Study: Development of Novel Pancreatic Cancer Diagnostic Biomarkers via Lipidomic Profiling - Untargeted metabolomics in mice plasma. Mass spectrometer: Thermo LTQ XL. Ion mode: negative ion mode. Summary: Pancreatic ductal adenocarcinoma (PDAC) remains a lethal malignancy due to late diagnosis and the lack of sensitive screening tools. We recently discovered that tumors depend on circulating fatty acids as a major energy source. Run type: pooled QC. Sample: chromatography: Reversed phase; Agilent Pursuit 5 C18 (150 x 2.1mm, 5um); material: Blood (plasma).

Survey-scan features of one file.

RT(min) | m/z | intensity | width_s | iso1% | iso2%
9.19 | 669.6 | 3.3e4 | 14 | - | -
9.19 | 111.0 | 3.0e4 | 10 | - | -
9.21 | 831.7 | 3.6e4 | 11 | - | -
9.23 | 857.7 | 1.3e5 | 13 | 54 | -
9.23 | 585.5 | 2.8e4 | 5 | - | -
9.24 | 698.6 | 1.7e5 | 10 | 46 | -
9.24 | 652.6 | 2.7e4 | 7 | - | -
9.27 | 859.7 | 1.8e4 | 5 | - | -
9.33 | 641.6 | 6.2e4 | 10 | - | -
9.42 | 692.6 | 4.5e5 | 9 | 48 | 10
9.42 | 666.6 | 2.1e5 | 9 | 45 | -
9.42 | 187.1 | 3.9e4 | 122 | - | -
9.42 | 656.6 | 3.6e4 | 6 | - | -
9.47 | 682.6 | 9.9e4 | 7 | 42 | -
9.48 | 115.3 | 3.4e4 | 27 | - | -
9.64 | 313.3 | 3.8e4 | 115 | - | -
9.64 | 341.3 | 3.4e4 | 16 | - | -
9.64 | 215.1 | 3.1e4 | 11 | - | -
9.67 | 229.2 | 4.1e4 | 27 | - | -
9.67 | 299.3 | 3.8e4 | 119 | - | -
9.67 | 327.3 | 3.3e4 | 79 | - | -
9.67 | 201.1 | 2.9e4 | 33 | - | -
9.69 | 271.2 | 3.7e4 | 126 | - | -
9.69 | 243.2 | 3.5e4 | 207 | - | -
9.69 | 111.0 | 2.3e4 | 8 | - | -
9.84 | 103.0 | 2.7e4 | 19 | - | -
9.87 | 856.7 | 9.6e4 | 10 | 46 | -
9.87 | 257.2 | 4.6e4 | 119 | - | -
9.87 | 229.1 | 4.6e4 | 18 | - | -
9.87 | 285.2 | 4.3e4 | 119 | - | -
9.88 | 712.6 | 2.2e5 | 10 | 48 | -
9.88 | 702.6 | 5.5e4 | 8 | - | -
9.88 | 668.6 | 4.7e4 | 8 | - | -
9.88 | 115.3 | 4.1e4 | 31 | - | -
9.88 | 146.0 | 3.5e4 | 35 | - | -
10.02 | 229.2 | 3.3e4 | 15 | - | -
10.13 | 680.6 | 1.6e5 | 10 | 50 | -
10.13 | 670.6 | 4.8e4 | 8 | - | -
10.25 | 599.5 | 2.3e5 | 12 | 40 | -
10.25 | 173.1 | 4.0e4 | 26 | - | -
10.34 | 229.2 | 3.0e4 | 14 | - | -
10.47 | 103.0 | 4.0e4 | 42 | - | -
10.47 | 173.1 | 3.8e4 | 16 | - | -
10.47 | 238.9 | 3.2e4 | 31 | - | -
10.48 | 384.9 | 3.6e4 | 26 | - | -
10.48 | 229.2 | 3.2e4 | 13 | - | -
10.48 | 306.9 | 2.6e4 | 19 | - | -
10.48 | 341.3 | 2.3e4 | 24 | - | -
10.48 | 146.0 | 2.1e4 | 9 | - | -
10.66 | 613.5 | 4.1e4 | 12 | - | -
10.66 | 229.1 | 2.8e4 | 30 | - | -
10.81 | 669.6 | 4.8e4 | 11 | - | -
10.81 | 859.7 | 3.9e4 | 12 | - | -
10.81 | 173.1 | 3.7e4 | 19 | - | -
10.81 | 115.3 | 3.6e4 | 53 | - | -
10.81 | 146.0 | 3.1e4 | 17 | - | -
10.89 | 694.6 | 3.0e5 | 14 | 46 | 13
10.95 | 684.6 | 8.0e4 | 13 | 47 | -
11.00 | 229.1 | 3.2e4 | 52 | - | -
11.08 | 173.1 | 3.7e4 | 12 | - | -
11.08 | 327.3 | 2.6e4 | 58 | - | -
11.08 | 201.1 | 2.2e4 | 31 | - | -
11.17 | 173.1 | 3.4e4 | 16 | - | -
11.17 | 229.1 | 3.1e4 | 76 | - | -
11.45 | 173.1 | 3.8e4 | 108 | - | -
11.52 | 696.6 | 3.0e4 | 8 | - | -
11.52 | 141.0 | 2.2e4 | 40 | - | -
11.66 | 129.0 | 1.9e4 | 6 | - | -
11.75 | 341.3 | 2.2e4 | 18 | - | -
11.91 | 628.6 | 1.1e5 | 12 | - | -
12.00 | 627.6 | 2.5e5 | 12 | - | -
12.00 | 115.3 | 3.3e4 | 37 | - | -
12.46 | 187.1 | 1.9e4 | 33 | - | -
12.66 | 201.1 | 2.2e4 | 14 | - | -
12.68 | 115.3 | 3.9e4 | 20 | - | -
12.68 | 229.2 | 3.1e4 | 57 | - | -
12.68 | 327.3 | 2.6e4 | 45 | - | -
12.69 | 452.9 | 2.7e4 | 30 | - | -
12.88 | 187.1 | 2.4e4 | 66 | - | -
12.96 | 115.3 | 2.5e4 | 9 | - | -
12.96 | 146.0 | 2.2e4 | 8 | - | -
13.19 | 653.6 | 1.8e4 | 8 | - | -
13.25 | 173.1 | 2.9e4 | 13 | - | -
13.51 | 173.1 | 3.0e4 | 30 | - | -
13.57 | 138.0 | 1.8e4 | 14 | - | -
13.85 | 146.0 | 1.9e4 | 7 | - | -
13.86 | 115.3 | 2.5e4 | 66 | - | -
14.12 | 452.9 | 2.7e4 | 55 | - | -
14.21 | 655.6 | 7.6e4 | 15 | 49 | -
14.63 | 327.3 | 1.7e4 | 8 | - | -
15.09 | 173.1 | 3.0e4 | 87 | - | -
15.09 | 327.3 | 1.9e4 | 8 | - | -
15.16 | 313.3 | 2.6e4 | 87 | - | -
15.30 | 115.3 | 2.8e4 | 61 | - | -
15.30 | 229.1 | 2.5e4 | 65 | - | -
15.30 | 146.0 | 2.3e4 | 12 | - | -
15.42 | 313.3 | 1.8e4 | 6 | - | -
15.45 | 138.0 | 1.6e4 | 5 | - | -
15.59 | 115.3 | 3.0e4 | 7 | - | -
15.59 | 271.2 | 2.6e4 | 49 | - | -
